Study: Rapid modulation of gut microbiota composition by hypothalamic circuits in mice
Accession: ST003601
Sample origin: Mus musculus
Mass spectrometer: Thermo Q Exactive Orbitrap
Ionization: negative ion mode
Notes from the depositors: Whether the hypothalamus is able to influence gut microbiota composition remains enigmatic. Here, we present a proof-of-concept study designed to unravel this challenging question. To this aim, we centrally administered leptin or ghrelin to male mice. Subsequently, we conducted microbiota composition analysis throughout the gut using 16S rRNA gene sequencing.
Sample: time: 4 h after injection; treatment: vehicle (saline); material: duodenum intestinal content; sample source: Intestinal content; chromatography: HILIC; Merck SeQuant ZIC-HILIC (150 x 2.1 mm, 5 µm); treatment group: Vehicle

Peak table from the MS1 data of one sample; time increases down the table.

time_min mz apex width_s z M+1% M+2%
23.40 177.042 4.4e4 54 - - -
23.40 155.875 4.1e4 115 - - -
23.40 130.994 3.9e4 35 - - -
23.45 195.052 1.6e5 29 - - -
23.45 182.998 9.7e4 86 - - -
23.45 113.026 5.7e4 106 - - -
23.45 187.935 5.3e4 54 - - -
23.45 113.001 4.9e4 13 - - -
23.45 98.025 4.4e4 29 - - -
23.45 88.005 3.8e4 19 - - -
23.45 235.926 3.4e4 26 - - -
23.45 185.058 3.4e4 38 - - -
23.51 228.999 1.6e5 42 - - -
23.51 151.062 5.9e4 179 - - -
23.51 179.057 5.2e4 102 - - -
23.51 132.068 5.1e4 70 - - -
23.51 201.039 2.7e4 51 - - -
23.61 91.028 4.6e5 19 - - -
23.61 217.878 3.4e4 19 - - -
23.61 143.036 3.1e4 19 - - -
23.72 68.996 2.8e5 26 - - -
23.72 262.911 3.6e4 29 - - -
23.77 90.981 4.3e5 32 - - -
23.77 192.930 3.2e5 64 - - -
23.77 194.925 1.3e5 61 - - -
23.77 146.925 1.3e5 48 - - -
23.77 289.068 8.0e4 22 - - -
23.77 190.950 5.8e4 96 - - -
23.77 112.042 5.0e4 13 - - -
23.77 125.026 4.4e4 51 - - -
23.77 277.906 4.3e4 38 - - -
23.77 467.301 4.1e4 38 - - -
23.77 168.837 3.5e4 32 - - -
23.77 195.856 3.2e4 29 - - -
23.77 243.010 3.0e4 29 - - -
23.77 270.935 2.7e4 22 - - -
23.83 75.009 4.6e5 487 - - -
23.83 247.892 8.5e4 51 - - -
23.83 228.905 6.7e4 45 - - -
23.83 325.239 3.9e4 64 - - -
23.83 140.037 3.7e4 45 - - -
23.83 173.094 3.6e4 35 - - -
23.83 162.895 2.6e4 38 - - -
23.83 178.052 2.6e4 42 - - -
23.88 91.027 3.7e5 16 - - -
23.88 144.031 9.0e4 19 - - -
23.88 185.094 5.2e4 102 - - -
23.93 260.916 8.1e4 42 - - -
23.93 148.940 4.7e4 35 - - -
23.93 118.024 4.1e4 45 - - -
23.93 236.005 3.4e4 48 - - -
23.99 226.910 1.6e5 48 - - -
23.99 94.012 8.1e4 702 - - -
23.99 218.983 3.0e4 67 - - -
23.99 304.236 2.6e4 64 - - -
23.99 172.942 2.1e4 22 - - -
24.04 245.895 5.0e5 221 - - -
24.04 90.981 4.1e5 58 - - -
24.04 91.023 9.8e4 19 - - -
24.04 118.905 6.2e4 99 - - -
24.04 328.904 4.2e4 29 - - -
24.04 269.088 3.8e4 29 - - -
24.09 209.920 1.1e5 77 - - -
24.09 220.874 5.1e4 87 - - -
24.09 182.901 4.3e4 19 - - -
24.15 173.058 5.0e4 48 - - -
24.15 82.947 4.9e4 61 - - -
24.15 193.855 2.9e4 26 - - -
24.20 182.981 8.8e4 48 - - -
24.20 148.920 6.1e4 71 - - -
24.20 112.042 4.1e4 38 - - -
24.20 73.971 3.6e4 86 - - -
24.20 245.904 3.3e4 32 - - -
24.20 241.990 2.6e4 58 - - -
24.25 68.996 3.1e5 32 - - -
24.25 188.859 3.3e4 35 - - -
24.31 148.045 1.8e5 22 - - -
24.31 130.089 1.6e5 16 - - -
24.31 91.015 1.3e5 13 - - -
24.31 245.902 3.1e4 38 - - -
24.41 90.934 4.8e4 29 - - -
24.47 129.032 4.8e4 83 - - -
24.47 144.047 3.0e4 22 - - -
24.52 91.028 4.5e5 35 - - -
24.52 74.025 3.8e4 93 - - -
24.52 84.010 3.7e4 22 - - -
24.52 467.302 3.6e4 22 - - -
24.52 299.919 3.2e4 29 - - -
24.57 68.996 3.4e5 23 - - -
24.57 182.998 1.1e5 61 - - -
24.57 96.010 5.7e4 35 - - -
24.57 144.925 4.4e4 29 - - -
24.57 145.088 2.8e4 16 - - -
24.63 91.027 4.1e5 64 - - -
24.63 91.012 1.8e5 58 - - -
24.63 209.950 1.3e5 160 - - -
24.63 143.073 3.8e4 45 - - -
24.63 141.032 3.3e4 26 - - -
24.63 191.929 3.2e4 39 - - -
24.68 82.947 5.3e4 154 - - -
24.68 239.078 3.8e4 23 - - -
24.74 197.809 1.6e5 77 - - -
24.74 224.828 4.9e4 23 - - -
24.74 119.036 4.5e4 42 - - -
24.74 140.037 4.5e4 32 - - -
24.74 116.908 4.5e4 48 - - -
24.74 127.871 3.8e4 23 - - -
24.74 205.840 3.7e4 39 - - -
24.74 139.874 3.3e4 32 - - -
24.79 130.994 4.3e4 64 - - -
24.79 172.987 3.4e4 29 - - -
24.84 91.013 1.1e5 35 - - -
24.84 182.998 1.1e5 32 - - -
24.84 400.279 3.8e4 74 - - -
24.84 220.963 3.1e4 39 - - -
24.84 217.992 2.5e4 45 - - -
24.90 90.981 4.2e5 23 - - -
24.90 188.859 4.5e4 58 - - -
24.90 228.065 4.3e4 61 - - -
24.90 160.042 3.0e4 55 - - -
24.95 210.868 7.5e4 151 - - -
24.95 155.875 4.0e4 19 - - -
24.95 304.236 3.7e4 35 - - -
24.95 91.032 3.3e4 22 - - -
25.00 243.010 3.5e4 93 - - -
25.06 91.028 3.9e5 26 - - -
25.06 163.841 1.2e5 64 - - -
25.06 217.878 6.7e4 39 - - -
25.06 162.984 3.9e4 128 - - -
25.06 141.032 3.3e4 61 - - -
25.06 173.058 3.0e4 51 - - -
25.11 187.853 9.1e4 61 - - -
25.11 310.932 3.5e4 71 - - -
25.16 68.996 4.4e5 35 - - -
25.16 91.027 3.7e5 13 - - -
25.16 90.980 3.3e5 19 - - -
25.16 168.888 2.6e5 192 - - -
25.16 148.045 1.3e5 86 - - -
25.16 403.307 7.1e4 19 - - -
25.16 137.047 5.3e4 141 - - -
25.16 114.991 4.7e4 19 - - -
25.16 139.005 4.0e4 64 - - -
25.16 138.861 3.8e4 22 - - -
25.16 236.954 3.6e4 128 - - -
25.22 239.904 1.2e5 109 - - -
25.22 187.871 1.0e5 138 - - -
25.22 88.005 5.6e4 19 - - -
25.22 162.057 4.0e4 38 - - -
25.22 115.016 3.9e4 138 - - -
25.22 165.838 3.7e4 64 - - -
25.22 84.944 3.3e4 45 - - -
25.22 226.120 3.1e4 26 - - -
25.27 224.909 1.6e5 160 - - -
25.27 240.902 1.4e5 151 - - -
25.32 188.950 8.5e4 138 - - -
25.32 84.010 4.4e4 29 - - -
25.32 185.846 3.4e4 45 - - -
25.32 241.990 2.5e4 26 - - -
25.38 185.867 8.2e5 231 - - -
25.38 213.917 9.5e4 83 - - -
25.38 195.856 8.9e4 109 - - -
25.38 190.019 5.1e4 141 - - -
25.38 292.896 4.2e4 35 - - -
25.38 214.954 4.0e4 48 - - -
25.38 138.032 3.9e4 32 - - -
25.38 142.997 3.5e4 35 - - -
25.43 186.898 4.5e5 170 - - -
25.43 141.869 4.2e5 247 - - -
25.43 182.997 1.4e5 96 - - -
25.43 191.863 6.9e4 183 - - -
25.43 173.094 5.4e4 45 - - -
25.43 219.846 4.0e4 64 - - -
25.43 73.030 3.0e4 22 - - -
25.43 205.940 2.9e4 19 - - -
25.43 127.053 2.8e4 16 - - -
25.48 68.996 4.1e5 29 - - -
25.48 124.892 1.1e5 128 - - -
25.48 187.853 9.9e4 151 - - -
25.48 163.930 3.8e4 70 - - -
25.48 228.904 3.7e4 32 - - -
25.48 175.982 2.3e4 26 - - -
25.54 122.896 3.4e5 180 - - -
25.54 66.010 9.9e4 154 - - -
25.54 255.922 3.9e4 70 - - -
25.59 215.881 2.1e5 157 - - -
25.59 199.888 7.9e4 87 - - -
25.59 142.983 4.7e4 93 - - -
25.59 199.850 4.2e4 135 - - -
25.59 159.067 4.1e4 115 - - -
25.64 90.981 4.1e5 48 - - -
25.64 207.919 2.2e5 212 - - -
25.64 453.286 6.5e4 96 - - -
25.64 125.026 3.1e4 29 - - -
25.64 160.063 2.9e4 26 - - -
25.75 91.028 4.0e5 54 - - -
25.75 254.015 3.7e4 38 - - -
25.80 161.877 6.9e5 227 - - -
25.80 212.885 4.6e5 170 - - -
25.80 170.834 1.8e5 61 - - -
25.80 188.896 1.6e5 180 - - -
25.80 197.853 1.1e5 87 - - -
25.80 187.873 1.0e5 42 - - -
25.80 168.837 9.8e4 99 - - -
25.80 90.989 5.4e4 61 - - -
25.80 183.849 5.1e4 54 - - -
25.80 327.095 4.4e4 54 - - -
25.80 90.912 3.7e4 35 - - -
25.80 119.036 3.5e4 48 - - -
25.80 220.963 2.9e4 16 - - -
25.80 157.972 2.6e4 35 - - -
25.86 195.907 7.4e4 115 - - -
25.86 183.005 6.1e4 58 - - -
25.86 248.887 5.5e4 106 - - -
25.86 213.912 4.8e4 256 - - -
25.86 162.895 4.7e4 22 - - -
25.86 134.051 3.4e4 54 - - -
25.91 117.057 4.7e4 99 - - -
25.96 265.951 7.7e4 54 - - -
25.96 136.911 7.6e4 192 - - -
25.96 188.934 5.6e4 135 - - -
25.96 174.830 4.2e4 99 - - -
25.96 304.236 3.9e4 51 - - -
25.96 266.925 3.2e4 48 - - -
25.96 311.223 2.8e4 42 - - -
26.07 172.831 9.6e4 77 - - -
26.07 157.884 7.5e4 180 - - -
26.07 178.921 5.6e4 170 - - -
26.07 390.854 3.4e4 48 - - -
26.12 91.014 1.5e5 42 - - -
26.12 417.873 4.1e4 109 - - -
26.18 92.011 8.6e4 67 - - -
26.18 63.993 8.6e4 103 - - -
26.18 145.951 7.1e4 167 - - -
26.18 265.877 4.7e4 160 - - -
26.18 137.047 3.5e4 29 - - -
26.18 84.944 3.4e4 48 - - -
26.18 155.000 3.2e4 48 - - -
26.23 68.995 4.3e5 29 - - -
26.23 182.898 6.1e4 218 - - -
26.23 84.010 4.6e4 35 - - -
26.23 162.057 4.4e4 54 - - -
26.23 153.032 4.2e4 16 - - -
26.23 349.858 3.4e4 16 - - -
26.23 283.265 3.3e4 26 - - -
26.28 129.977 9.0e5 478 - - -
26.28 136.036 9.6e4 64 - - -
26.28 187.874 8.6e4 51 - - -
26.28 130.994 5.0e4 93 - - -
26.28 267.847 4.1e4 32 - - -
26.28 237.951 3.4e4 29 - - -
26.28 272.912 3.2e4 35 - - -
26.28 144.043 2.2e4 26 - - -
26.34 90.982 3.4e5 35 - - -
26.34 91.028 3.3e5 16 - - -
26.34 102.021 2.2e5 13 - - -
26.34 158.083 1.3e5 19 - - -
26.34 144.068 9.3e4 99 - - -
26.34 192.067 4.3e4 151 - - -
26.34 282.941 3.8e4 38 - - -
26.34 185.058 3.4e4 26 - - -
26.34 346.056 3.3e4 29 - - -
26.39 197.890 2.1e5 237 - - -
26.39 156.068 4.7e4 74 - - -
26.39 173.094 4.5e4 112 - - -
26.44 170.885 8.7e4 179 - - -
26.44 183.005 6.1e4 48 - - -
26.44 143.072 4.9e4 77 - - -
26.44 243.062 4.8e4 160 - - -
26.44 136.053 3.6e4 29 - - -
26.44 190.055 3.1e4 19 - - -
26.50 68.996 5.9e5 32 - - -
26.50 91.027 4.2e5 22 - - -
26.50 113.026 4.2e4 29 - - -
26.50 153.901 3.9e4 163 - - -
26.50 137.047 3.3e4 67 - - -
26.55 146.962 8.6e4 26 - - -
26.55 187.855 7.3e4 38 - - -
26.55 94.973 5.3e4 26 - - -
26.55 125.874 4.9e4 243 - - -
26.55 150.993 3.3e4 48 - - -
26.55 62.001 2.1e4 38 - - -
26.60 312.095 3.8e5 1013 - - -
26.60 158.848 3.6e5 291 - - -
26.60 90.980 3.2e5 26 - - -
26.60 180.901 1.6e5 253 - - -
26.60 146.984 1.1e5 96 - - -
26.60 187.871 9.5e4 51 - - -
26.60 164.958 3.8e4 70 - - -
26.60 157.972 3.7e4 29 - - -
26.66 163.874 1.3e5 173 - - -
26.66 147.964 1.0e5 246 - - -
26.66 146.973 8.4e4 151 - - -
26.66 187.935 5.4e4 260 - - -
26.66 192.856 4.7e4 67 - - -
26.66 266.925 4.6e4 106 - - -
26.66 183.849 3.4e4 22 - - -
26.66 166.016 3.2e4 22 - - -
26.71 182.977 5.6e4 26 - - -
26.71 148.981 5.0e4 58 - - -
26.71 185.094 4.4e4 51 - - -
26.71 160.898 4.0e4 26 - - -
26.71 320.842 3.5e4 35 - - -
26.71 195.963 3.4e4 13 - - -
26.76 170.872 1.5e5 198 - - -
26.76 313.099 6.4e4 179 - - -
26.76 238.932 5.4e4 160 - - -
26.76 228.904 4.6e4 93 - - -
26.76 91.097 3.4e4 32 - - -
26.76 160.042 2.9e4 35 - - -
26.82 90.982 3.4e5 16 - - -
26.82 182.998 1.7e5 106 - - -
26.82 213.884 1.5e5 199 - - -
26.82 240.911 9.0e4 173 - - -
26.82 139.874 5.4e4 119 - - -
26.82 119.036 4.4e4 51 - - -
26.82 175.982 4.1e4 45 - - -
26.82 144.047 2.7e4 26 - - -
26.87 166.834 1.6e5 288 - - -
26.87 157.977 1.6e5 208 - - -
26.87 186.865 1.1e5 144 - - -
26.87 267.848 5.5e4 64 - - -
26.87 174.042 4.4e4 224 - - -
26.87 117.930 3.9e4 35 - - -
26.87 73.030 3.4e4 29 - - -
26.87 434.836 3.3e4 22 - - -
26.87 313.931 2.8e4 38 - - -
26.92 188.862 3.5e5 237 - - -
26.92 116.930 2.0e5 83 - - -
26.92 265.851 7.7e4 32 - - -
26.92 92.011 7.2e4 13 - - -
26.92 400.279 5.5e4 128 - - -
26.92 154.929 5.0e4 115 - - -
26.98 235.954 3.5e5 179 - - -
26.98 91.028 3.3e5 48 - - -
26.98 140.987 3.2e5 112 - - -
26.98 90.981 3.0e5 38 - - -
26.98 159.973 9.7e4 61 - - -
26.98 317.830 9.2e4 45 - - -
26.98 220.874 8.1e4 122 - - -
26.98 142.983 7.6e4 42 - - -
26.98 91.021 6.2e4 186 - - -
26.98 299.931 4.8e4 70 - - -
26.98 191.930 3.9e4 42 - - -
27.03 218.877 1.6e5 138 - - -
27.03 128.879 5.7e4 211 - - -
27.03 365.832 3.8e4 61 - - -
27.03 265.911 3.4e4 38 - - -
27.03 232.047 2.9e4 48 - - -
27.03 141.032 2.8e4 29 - - -
27.08 146.961 8.7e4 54 - - -
27.14 126.882 7.1e4 183 - - -
27.19 68.996 6.0e5 13 - - -
27.19 86.000 4.7e5 125 - - -
27.19 172.959 1.1e5 128 - - -
27.19 211.914 1.1e5 199 - - -
27.19 183.005 6.0e4 29 - - -
27.19 214.954 4.7e4 99 - - -
27.19 272.912 3.9e4 26 - - -
27.19 190.856 3.0e4 29 - - -
27.25 143.866 2.6e5 247 - - -
27.25 182.981 1.8e5 106 - - -
27.25 401.899 9.1e4 157 - - -
27.25 374.880 8.2e4 141 - - -
27.25 347.861 7.9e4 32 - - -
27.25 165.838 4.5e4 198 - - -
27.25 327.095 3.2e4 19 - - -
27.30 182.982 2.6e5 125 - - -
27.30 320.842 5.4e4 51 - - -
27.30 247.989 3.4e4 48 - - -
27.35 91.020 5.9e4 102 - - -
27.35 179.057 4.8e4 195 - - -
27.35 339.200 3.4e4 22 - - -
27.41 125.037 7.8e4 54 - - -
27.41 183.849 4.3e4 32 - - -
27.41 204.933 4.3e4 163 - - -
27.41 147.971 3.4e4 93 - - -
27.46 132.031 7.5e4 51 - - -
27.46 115.041 4.0e4 32 - - -
27.46 124.042 2.8e4 54 - - -
27.51 92.011 7.6e4 58 - - -
27.51 183.004 5.7e4 29 - - -
27.51 151.062 4.5e4 38 - - -
27.51 182.975 3.7e4 26 - - -
27.51 172.099 3.4e4 67 - - -
27.51 243.062 2.9e4 16 - - -
27.51 311.223 2.6e4 38 - - -
27.57 259.816 3.4e5 128 - - -
27.57 208.935 2.1e5 208 - - -
27.57 219.846 1.9e5 13 - - -
27.57 315.834 1.7e5 19 - - -
27.57 317.831 1.3e5 13 - - -
27.57 221.843 1.0e5 61 - - -
27.57 187.943 9.6e4 134 - - -
27.57 258.819 8.7e4 32 - - -
27.57 256.822 8.3e4 32 - - -
27.57 222.830 7.5e4 38 - - -
27.57 282.841 7.2e4 74 - - -
27.57 224.828 6.7e4 102 - - -
27.57 170.945 6.5e4 224 - - -
27.57 205.840 6.1e4 54 - - -
